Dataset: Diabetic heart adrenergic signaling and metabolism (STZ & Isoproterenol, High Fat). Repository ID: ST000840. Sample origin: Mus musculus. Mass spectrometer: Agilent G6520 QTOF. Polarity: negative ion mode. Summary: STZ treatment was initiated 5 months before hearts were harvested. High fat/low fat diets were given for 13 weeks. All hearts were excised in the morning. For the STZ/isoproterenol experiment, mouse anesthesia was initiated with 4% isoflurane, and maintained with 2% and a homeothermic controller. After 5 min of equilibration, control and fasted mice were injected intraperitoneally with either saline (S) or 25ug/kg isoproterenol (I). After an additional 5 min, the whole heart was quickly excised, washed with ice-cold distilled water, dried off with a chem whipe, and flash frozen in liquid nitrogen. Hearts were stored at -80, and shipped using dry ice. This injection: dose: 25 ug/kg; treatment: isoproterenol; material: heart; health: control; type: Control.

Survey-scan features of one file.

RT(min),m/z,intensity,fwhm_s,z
28.27,194.902,1.6e3,16,-
28.27,553.172,1.6e3,13,1
28.27,442.115,1.3e3,29,-
28.27,380.960,8.6e2,34,-
28.28,392.275,9.9e2,35,-
28.28,593.344,8.4e2,33,-
28.30,777.527,1.3e3,18,-
28.30,660.183,1.0e3,10,-
28.30,972.481,8.2e2,19,-
28.32,699.453,1.2e3,43,-
28.32,791.539,1.1e3,5,-
28.32,485.233,1.0e3,20,2
28.32,709.200,8.7e2,26,-
28.35,639.185,4.1e3,21,1
28.35,332.256,1.3e3,62,-
28.35,860.511,1.1e3,74,-
28.37,592.340,1.4e3,125,-
28.37,818.544,1.3e3,43,-
28.37,784.455,8.7e2,12,-
28.38,938.969,1.1e3,310,1
28.41,463.126,1.0e3,21,-
28.43,856.481,3.6e3,94,-
28.43,259.912,9.9e2,13,-
28.43,461.252,9.6e2,10,-
28.45,838.509,1.1e3,71,-
28.45,336.885,1.1e3,43,-
28.45,897.555,1.0e3,18,-
28.46,284.254,9.9e2,29,-
28.46,293.164,8.6e2,27,-
28.46,991.920,8.1e2,50,-
28.48,925.488,1.5e3,39,1
28.50,194.909,9.8e2,6,-
28.51,750.514,1.4e3,112,-
28.51,789.966,8.7e2,26,-
28.55,280.224,9.5e2,77,-
28.55,247.034,8.9e2,23,-
28.56,327.217,1.0e3,15,-
28.56,462.239,9.2e2,26,-
28.58,819.545,8.0e2,51,-
28.60,1187.707,1.5e3,103,-
28.61,923.477,2.7e3,31,1
28.61,367.229,2.3e3,68,-
28.61,791.526,1.0e3,15,-
28.65,846.471,1.1e3,12,1
28.66,776.526,3.3e3,117,-
28.66,461.735,9.3e2,23,-
28.68,660.177,2.4e3,28,-
28.68,857.485,1.9e3,82,-
28.68,777.516,1.3e3,20,-
28.68,593.349,9.8e2,45,-
28.68,897.558,9.8e2,7,-
28.68,810.490,8.3e2,19,-
28.68,227.191,8.2e2,41,-
28.70,695.150,4.3e3,49,1
28.70,461.240,1.5e3,29,-
28.70,259.908,8.6e2,21,-
28.71,872.492,8.2e2,8,-
28.73,1186.699,2.1e3,93,-
28.73,406.141,1.4e3,23,-
28.75,659.175,4.1e3,33,-
28.75,958.210,8.1e2,14,-
28.76,698.151,1.2e3,44,1
28.78,1188.711,9.2e2,105,-
28.80,661.176,1.4e3,31,-
28.81,327.220,1.2e3,16,-
28.81,247.033,8.5e2,29,-
28.81,858.488,8.1e2,69,-
28.85,853.246,8.5e2,25,-
28.86,709.204,1.7e3,32,1
28.86,777.505,1.2e3,22,-
28.86,592.845,1.1e3,80,-
28.88,674.229,1.0e3,21,-
28.90,789.961,8.4e2,44,-
28.95,265.137,1.0e3,35,-
28.95,208.063,9.8e2,10,-
28.96,673.228,1.6e3,24,-
28.98,329.275,1.8e3,9,-
29.03,380.960,8.8e2,94,-
29.04,794.526,1.3e3,59,-
29.06,146.020,9.7e2,57,-
29.06,872.497,9.2e2,28,-
29.08,780.475,9.0e2,10,-
29.08,171.127,8.0e2,26,-
29.09,442.117,1.0e3,81,-
29.14,846.471,1.3e3,37,-
29.18,116.953,1.0e3,33,-
29.18,233.033,8.0e2,33,-
29.21,777.519,1.2e3,7,-
29.23,897.565,1.1e3,31,-
29.23,116.956,8.7e2,14,-
29.29,846.482,1.2e3,6,-
29.31,275.095,1.0e3,60,-
29.31,247.035,8.4e2,21,-
29.33,146.022,7.9e2,9,-
29.34,637.183,8.5e2,24,-
29.36,897.559,1.2e3,9,-
29.36,285.086,1.2e3,21,-
29.36,784.463,1.1e3,121,-
29.38,821.445,8.3e2,27,-
29.39,406.142,1.8e3,41,-
